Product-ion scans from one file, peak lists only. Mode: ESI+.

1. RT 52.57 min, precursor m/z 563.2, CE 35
strong (>30%): 553.9 545.0 554.5 553.3 474.2
medium (5-30%): 519.6 550.9 498.9 518.6 548.0 536.7 504.2 549.2 488.8 542.9 547.3 475.3 490.0

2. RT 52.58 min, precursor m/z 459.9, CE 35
strong (>30%): 345.3 443.4 450.7 447.2
medium (5-30%): 442.3 441.3 459.6 454.7 399.7 416.1 449.8 415.3 452.8 175.0 431.6 436.3 444.9 386.1

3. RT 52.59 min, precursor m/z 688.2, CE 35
strong (>30%): 674.7 675.4 672.4 460.4 669.7 615.8 345.4 668.6
medium (5-30%): 670.5 631.8 673.5 628.4 676.3 677.5 655.6 678.8 597.9 643.5

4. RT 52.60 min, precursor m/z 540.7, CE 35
strong (>30%): 274.2 529.5 456.5 450.5 474.0 460.4 525.9 479.9
medium (5-30%): 473.4 455.8 467.9 432.9 345.3 458.2 174.9 522.2 288.3 353.1

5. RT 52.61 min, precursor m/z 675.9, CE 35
strong (>30%): 662.2 657.4 658.1 633.3 274.2
medium (5-30%): 633.9 665.7 666.4 460.4 611.1 345.3 529.0 631.2 353.2 661.5 660.2 630.3 440.3

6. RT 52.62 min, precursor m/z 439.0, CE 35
strong (>30%): 395.9 366.7 438.9 429.3 348.9 412.9 394.9 411.9 430.1 421.2 420.3
medium (5-30%): 413.8 433.0 422.2 379.2 427.0 365.7 377.8

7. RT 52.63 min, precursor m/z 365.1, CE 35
strong (>30%): 320.9 338.6 364.7 353.4 362.0 321.8 346.9 319.7 354.7 355.9 276.8 337.1 294.0
medium (5-30%): 359.8 294.7 341.9 295.6 292.8

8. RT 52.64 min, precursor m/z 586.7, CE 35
strong (>30%): 501.0 571.1 574.4
medium (5-30%): 577.7 568.7 542.9 523.1 575.9 576.8 569.7 560.1 493.3 511.8 571.8 526.5 566.2 544.0 580.8

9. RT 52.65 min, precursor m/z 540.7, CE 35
strong (>30%): 456.3 529.5 274.3 474.0 460.4 450.4 479.8 525.9 467.9 432.8
medium (5-30%): 288.3 345.2 473.2 531.4 422.3 175.0 421.0 353.0

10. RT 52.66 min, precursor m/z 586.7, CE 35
strong (>30%): 500.8 571.3
medium (5-30%): 574.4 577.1 568.3 578.0 493.2 387.9 501.5 567.1 569.2 542.1 558.6 586.4 573.3 513.2 527.2 475.8

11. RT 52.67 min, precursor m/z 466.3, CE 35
strong (>30%): 376.0 457.0 421.9 439.7 448.1 440.7 454.3 407.0 422.9 437.7 457.9 460.7 391.9 450.4 423.6 413.0 421.1 409.8

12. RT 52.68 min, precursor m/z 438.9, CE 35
strong (>30%): 395.8 429.5 438.7 348.9 421.2 394.4 366.7 412.6 428.4 411.9 432.5 424.8 423.6 420.0 430.4 413.8
medium (5-30%): 382.0 365.8

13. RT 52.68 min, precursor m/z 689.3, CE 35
strong (>30%): 675.5 460.4 674.7 679.5 345.3
medium (5-30%): 676.5 670.7 671.4 646.9 625.7 680.6 628.0 672.5 673.6 624.3 619.9 614.8 616.1

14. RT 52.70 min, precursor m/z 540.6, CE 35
strong (>30%): 274.2 456.6 529.5 450.4 474.1 526.0 460.4 480.0 473.4
medium (5-30%): 345.2 468.1 432.9 524.7 449.8 455.9 520.7 175.1 288.1

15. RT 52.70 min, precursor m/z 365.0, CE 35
strong (>30%): 320.8 365.0 321.9 355.8 319.9 355.0
medium (5-30%): 347.1 292.7 294.7 337.0 359.0 340.9 341.7 276.8 352.6 339.1 362.0 338.4

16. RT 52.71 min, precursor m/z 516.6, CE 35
strong (>30%): 288.3 501.1 498.1 506.8 472.1 502.2 507.6 500.1 474.9 496.5 499.2 459.9 473.2
medium (5-30%): 489.6 504.4 426.8 445.0 457.5

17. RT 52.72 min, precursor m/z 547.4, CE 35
strong (>30%): 538.0 529.2 503.1
medium (5-30%): 539.2 472.7 530.3 531.6 505.9 535.2 420.0 486.8 505.0 503.8 502.2 532.4 490.5 475.2 521.7

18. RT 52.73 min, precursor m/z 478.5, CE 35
strong (>30%): 327.2 403.3 288.2 228.0
medium (5-30%): 469.5 433.9 435.0 461.0 468.6 406.8 460.2 466.3 412.3 299.2 175.0 421.5 478.7 433.2

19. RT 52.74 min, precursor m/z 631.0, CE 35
strong (>30%): 618.6 615.7 621.8 612.6 614.5 613.4 617.8 502.3 557.5 460.4 538.1 611.2 586.9 555.3 575.6 559.1 572.8 345.3

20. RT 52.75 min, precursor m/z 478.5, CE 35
strong (>30%): 327.2 288.3 403.4 228.0 460.4
medium (5-30%): 433.6 405.7 434.8 469.7 462.4 362.9 387.8 404.5 466.7 412.3 299.2 406.7 402.7

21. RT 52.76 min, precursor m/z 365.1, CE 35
strong (>30%): 320.9 321.9 347.0 276.7 319.8 338.6 339.8 362.1 355.6 353.0 356.7
medium (5-30%): 294.6 365.1 341.0 337.0 322.8 358.9 308.9

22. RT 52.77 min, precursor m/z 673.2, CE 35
strong (>30%): 654.5 658.1 661.7 601.8 655.6 659.6 656.7 600.8 653.0 628.8 660.6 664.0 607.9 599.9 646.5 657.4
medium (5-30%): 538.5 587.8

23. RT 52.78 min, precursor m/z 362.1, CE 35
strong (>30%): 317.8 361.8 318.9 356.8 358.9
medium (5-30%): 316.8 352.7 335.8 343.9 338.8 336.7 335.0 350.4 306.9 347.4 324.8 355.9 344.8

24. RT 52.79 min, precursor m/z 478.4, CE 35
strong (>30%): 327.2 403.3 288.3 228.1
medium (5-30%): 434.0 299.2 462.8 468.8 469.5 412.5 460.2 466.0 406.7 175.2 404.4 436.2 405.4 461.6

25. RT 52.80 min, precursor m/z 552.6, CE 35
strong (>30%): 534.5 543.0 537.0 508.1 492.3 540.1 479.9 533.1 462.0 538.0 422.9 541.1 478.0
medium (5-30%): 525.6 408.8 496.5 464.0 552.7

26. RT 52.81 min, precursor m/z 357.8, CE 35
strong (>30%): 358.0 339.1 328.9 347.8 313.1 340.2 338.2 354.7 334.7 345.8 331.7 330.8 352.5 329.8 356.2 313.9 315.1 346.8

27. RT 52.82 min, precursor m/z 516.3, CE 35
strong (>30%): 506.6 498.1 288.3 501.1 460.5 471.9 507.7
medium (5-30%): 457.2 516.7 499.2 504.0 505.2 442.1 490.8 444.8 458.4 359.3 472.8

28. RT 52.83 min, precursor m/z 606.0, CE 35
strong (>30%): 588.3 597.1 590.7 534.0 561.6 586.9 605.9 579.2 596.2 566.3
medium (5-30%): 542.3 547.9 594.1 546.0 532.0 545.0 592.7 564.2

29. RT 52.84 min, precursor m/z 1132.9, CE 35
strong (>30%): 1114.8 1062.0 1059.7
medium (5-30%): 1114.1 838.9 871.0 799.6 844.4 1004.4 968.3 1065.8 1012.8 768.5 1062.9 819.0 1053.7 959.6 797.7

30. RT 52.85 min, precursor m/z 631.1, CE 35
strong (>30%): 621.7 612.8 618.2 555.3 537.4 613.8
medium (5-30%): 616.3 558.4 502.3 614.5 615.4 345.2 575.4 516.4 460.4 619.5 573.1 588.8

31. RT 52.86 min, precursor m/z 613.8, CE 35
strong (>30%): 541.6 603.8 604.9 601.8 594.8 550.1
medium (5-30%): 599.5 596.7 598.3 542.9 569.1 570.0 571.0 602.4 613.7 600.9 562.6 595.8

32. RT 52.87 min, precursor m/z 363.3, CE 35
strong (>30%): 318.9 319.7 235.8
medium (5-30%): 318.0 336.8 337.8 352.5 338.8 324.8 290.9 336.0 357.8 290.1 308.9 345.0 356.0 307.0 339.8

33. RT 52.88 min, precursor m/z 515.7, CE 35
strong (>30%): 506.3 500.5 460.7 501.4 497.7 498.4 507.2 499.7 515.3 503.1 473.6 470.9
medium (5-30%): 460.1 496.7 471.9 491.6 359.4 509.3

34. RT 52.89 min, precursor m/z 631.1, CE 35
strong (>30%): 621.4 613.0 614.9 575.4 622.2 587.5 558.7 617.8 612.1 586.4 566.3 570.1 563.3 576.6
medium (5-30%): 610.4 502.3 537.3 460.4

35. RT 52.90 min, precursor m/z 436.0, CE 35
strong (>30%): 426.9 345.9 391.8 363.8 393.0 409.7 418.1 419.2 331.8 420.9
medium (5-30%): 429.6 377.0 364.7 362.8 428.4 424.2 410.7 349.8

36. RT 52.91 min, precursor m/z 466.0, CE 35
strong (>30%): 421.9 439.6 375.9 447.6 457.4 453.5 406.7 466.3 456.5 440.8 454.6 393.8 448.3 377.9 391.6 404.0 437.6 458.7

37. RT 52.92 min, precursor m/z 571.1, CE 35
strong (>30%): 496.8 480.9
medium (5-30%): 561.7 552.6 555.7 498.7 558.0 560.7 526.4 558.9 529.8 527.5 570.8 553.5 559.8 555.0 551.5 513.1

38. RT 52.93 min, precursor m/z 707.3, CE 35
strong (>30%): 691.8 688.9 697.7 693.8 663.2 688.2 648.0 694.9 641.8 634.6 642.8 690.5
medium (5-30%): 632.1 649.9 633.1 644.9 621.6 626.2

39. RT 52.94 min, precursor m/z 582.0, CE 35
strong (>30%): 570.0 476.6 501.5 500.9
medium (5-30%): 488.6 566.3 517.7 526.0 567.0 502.1 475.9 523.8 563.8 314.0 390.3 457.2 572.6 509.6

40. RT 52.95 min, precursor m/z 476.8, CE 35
strong (>30%): 460.9 467.7 476.8 435.1 458.7 432.9 457.9 459.4 462.1 466.7 463.1 431.8 468.5 450.7 451.8 470.6 456.8
medium (5-30%): 465.3

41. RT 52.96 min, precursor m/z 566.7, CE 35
strong (>30%): 548.3 554.4 557.3 508.6 551.3 474.0 555.3 556.6 435.3 476.4 550.4 492.9 509.8 506.0
medium (5-30%): 493.6 492.0 523.0 540.7

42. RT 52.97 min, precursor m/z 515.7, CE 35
strong (>30%): 498.0 500.2 506.6 501.1 505.9 515.9 460.6 473.0 499.1
medium (5-30%): 471.8 458.6 441.5 474.0 359.4 475.2 470.9 504.1 442.5

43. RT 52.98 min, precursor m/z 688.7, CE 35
strong (>30%): 675.6 674.8 460.4
medium (5-30%): 679.1 670.6 673.7 669.8 628.5 345.3 671.5 672.7 677.4 680.2 646.0 644.4 627.5 624.9 613.9

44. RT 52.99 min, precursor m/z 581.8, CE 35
strong (>30%): 501.1 569.8 476.4 566.2
medium (5-30%): 567.1 488.5 526.1 563.7 509.6 502.0 390.3 508.9 461.1 457.0 519.2 572.5 388.0 536.8

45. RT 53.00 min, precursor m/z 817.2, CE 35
strong (>30%): 799.1 805.2 802.3 797.9
medium (5-30%): 800.1 807.7 742.7 747.4 749.6 742.0 743.5 703.8 754.6 759.9 700.2 757.0 748.7 756.2

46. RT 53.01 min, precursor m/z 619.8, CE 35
strong (>30%): 611.3 607.8 601.7 619.6 603.9 610.3 606.8 605.0 575.4 602.6 562.4 559.9
medium (5-30%): 558.9 555.0 576.1 599.4 446.1 568.1

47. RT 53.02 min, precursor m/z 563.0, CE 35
strong (>30%): 554.1 553.3 545.0
medium (5-30%): 474.4 550.8 547.4 549.2 552.1 548.3 521.2 536.5 503.5 519.0 499.4 506.5 520.0 505.5 562.7

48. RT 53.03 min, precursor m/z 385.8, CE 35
strong (>30%): 368.0 367.1 385.9 376.8 371.0 327.7 373.8 276.7 341.1 382.4 374.7 380.9 258.9 329.7 379.1 332.3 358.9
medium (5-30%): 342.9

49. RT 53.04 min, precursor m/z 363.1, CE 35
strong (>30%): 318.9 319.7 235.8
medium (5-30%): 317.8 357.5 336.7 355.7 290.8 352.6 359.9 337.6 339.9 344.9 324.8 307.0 353.7 334.9 354.4

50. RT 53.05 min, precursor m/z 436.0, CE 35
strong (>30%): 345.8 427.0 392.0 331.7 363.7 435.7
medium (5-30%): 376.9 420.5 417.5 363.1 364.9 424.3 426.3 410.7 418.4 394.0 429.7 409.9

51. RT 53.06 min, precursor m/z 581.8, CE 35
strong (>30%): 500.8 501.6 566.5 569.7 509.1
medium (5-30%): 476.2 456.8 488.4 572.2 388.0 564.0 390.3 462.4 461.3 329.3 519.3 517.5 536.8

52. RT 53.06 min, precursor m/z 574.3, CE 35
strong (>30%): 562.1 558.8 529.5 564.5 555.7 501.7 565.5 556.5 531.3 560.7 506.4 516.4
medium (5-30%): 508.1 545.9 548.8 509.5 553.7 563.1

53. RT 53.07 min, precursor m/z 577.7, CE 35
strong (>30%): 565.2 568.2 558.7 564.0 488.1 562.4 560.4
medium (5-30%): 559.4 302.1 491.3 465.1 561.4 500.8 533.1 513.1 533.9 517.3 569.1

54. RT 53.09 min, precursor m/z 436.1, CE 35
strong (>30%): 345.9 426.7 391.8 419.3 417.4 363.2 409.6 427.5 392.9 363.9 418.1 420.8 423.4
medium (5-30%): 410.5 391.0 424.8 425.6 331.9

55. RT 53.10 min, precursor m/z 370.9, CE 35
strong (>30%): 371.0 361.0 326.9 359.0 353.1 342.9 344.8 328.2 364.7 365.6 325.9 368.0 363.8 352.0 367.3
medium (5-30%): 244.9 346.9 354.1

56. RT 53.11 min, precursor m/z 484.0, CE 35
strong (>30%): 483.7 412.5 334.8 465.6 391.8
medium (5-30%): 474.4 475.1 478.8 356.9 457.6 471.3 439.9 469.0 394.0 467.5 422.6 409.9 440.9

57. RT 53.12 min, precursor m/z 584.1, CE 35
strong (>30%): 574.7 567.8 566.3 575.4 539.8 510.9 572.0 565.6 557.8 522.3 520.1 510.0 584.2 514.9 573.5 525.4
medium (5-30%): 495.0 569.0

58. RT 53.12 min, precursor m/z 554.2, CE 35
strong (>30%): 544.9
medium (5-30%): 509.7 535.6 413.5 538.6 479.9 481.9 510.8 536.6 496.3 542.3 490.0 481.1 491.5 528.5 537.4 543.4 471.7

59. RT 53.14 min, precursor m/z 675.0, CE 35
strong (>30%): 633.2 657.4 661.8 656.6 274.1 665.1 660.9 666.1
medium (5-30%): 611.1 630.7 345.3 353.1 615.5 658.5 659.6 460.3 603.5 528.8

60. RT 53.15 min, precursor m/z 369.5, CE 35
strong (>30%): 242.8 360.0 363.8 366.0 324.9 344.8 340.9 325.9 342.2 351.1 362.8 357.4 326.8 358.8 345.9
medium (5-30%): 352.1 354.2 307.8

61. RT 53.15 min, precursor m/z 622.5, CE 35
strong (>30%): 613.5
medium (5-30%): 606.4 605.3 604.4 610.8 578.7 556.2 549.9 533.3 466.1 548.4 607.7 551.9 566.6
weak (<5%): 595.0 609.7 313.4 581.2

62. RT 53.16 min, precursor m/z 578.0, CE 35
strong (>30%): 565.4 488.0 568.6 559.6 564.2 558.8 533.7 302.2 464.9 566.1 560.4 491.5 577.7 569.7 513.9 562.4
medium (5-30%): 518.0 567.5

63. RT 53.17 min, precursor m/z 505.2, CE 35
strong (>30%): 496.4 495.5 461.0 486.7 493.3 487.4 435.5 489.2 433.1 444.5 451.7 490.8 478.8 288.1 494.4
medium (5-30%): 463.8 462.0 446.9

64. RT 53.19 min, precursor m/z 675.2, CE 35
strong (>30%): 657.2 662.0 633.5 274.2
medium (5-30%): 658.0 611.2 660.9 665.9 345.3 630.7 632.7 460.4 353.2 615.6 529.0 608.2 664.9 658.8

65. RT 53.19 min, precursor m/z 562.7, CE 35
strong (>30%): 553.7
medium (5-30%): 544.4 552.7 517.9 545.3 550.2 472.0 551.1 518.8 498.3 499.8 488.6 474.2 546.3 547.2 490.0 521.3 543.5

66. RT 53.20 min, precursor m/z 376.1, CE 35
strong (>30%): 331.8 349.6 358.1 375.9 247.0
medium (5-30%): 332.9 331.0 366.2 264.6 329.7 312.0 369.9 209.1 352.9 366.9 363.7 348.6 364.5

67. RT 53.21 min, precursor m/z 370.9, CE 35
strong (>30%): 370.8 353.0 360.6 368.0 352.0 326.8 362.6 344.9 365.7 327.8 328.9 361.6 358.5 342.9 347.9 346.8 356.3
medium (5-30%): 310.0

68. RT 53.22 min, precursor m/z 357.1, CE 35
strong (>30%): 356.9 328.8 353.9 346.6 337.5 339.2 312.9 347.8 329.6 344.8 314.0 351.2
medium (5-30%): 352.0 330.7 301.8 340.2 348.8 230.0

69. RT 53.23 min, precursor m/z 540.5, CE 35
strong (>30%): 274.3 529.3 456.3 450.3 525.9 460.3 480.1 473.9 345.3 467.9 288.3 449.6 455.7
medium (5-30%): 473.2 432.7 479.1 527.3 175.1

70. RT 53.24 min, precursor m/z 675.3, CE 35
strong (>30%): 662.0 657.6 633.5
medium (5-30%): 274.2 656.8 345.3 460.4 665.8 615.5 353.1 658.8 632.6 629.3 529.1 661.0 611.4 631.1 610.8

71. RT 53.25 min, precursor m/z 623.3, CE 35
strong (>30%): 614.1
medium (5-30%): 606.5 605.4 533.3 611.5 578.8 580.7 565.1 395.4 604.7 534.3
weak (<5%): 332.1 466.1 552.7 344.2 608.8 549.7 579.5

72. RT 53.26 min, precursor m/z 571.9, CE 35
strong (>30%): 553.5 555.5 562.6 497.8 559.6 554.4 556.5 527.2 481.8 561.8
medium (5-30%): 560.9 557.2 454.3 563.4 459.4 528.2 571.7 530.6

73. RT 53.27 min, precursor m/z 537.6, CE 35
strong (>30%): 520.0 519.0 528.5 525.3 527.7 523.3 448.1
medium (5-30%): 474.2 537.8 492.9 521.0 467.9 495.8 464.7 524.3 510.6 521.9 511.3

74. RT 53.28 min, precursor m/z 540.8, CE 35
strong (>30%): 274.3 529.5 474.0 450.3 456.6 460.4 525.8 480.1 455.8 467.8 345.4
medium (5-30%): 522.2 432.8 479.4 175.1 353.2 422.3 531.0
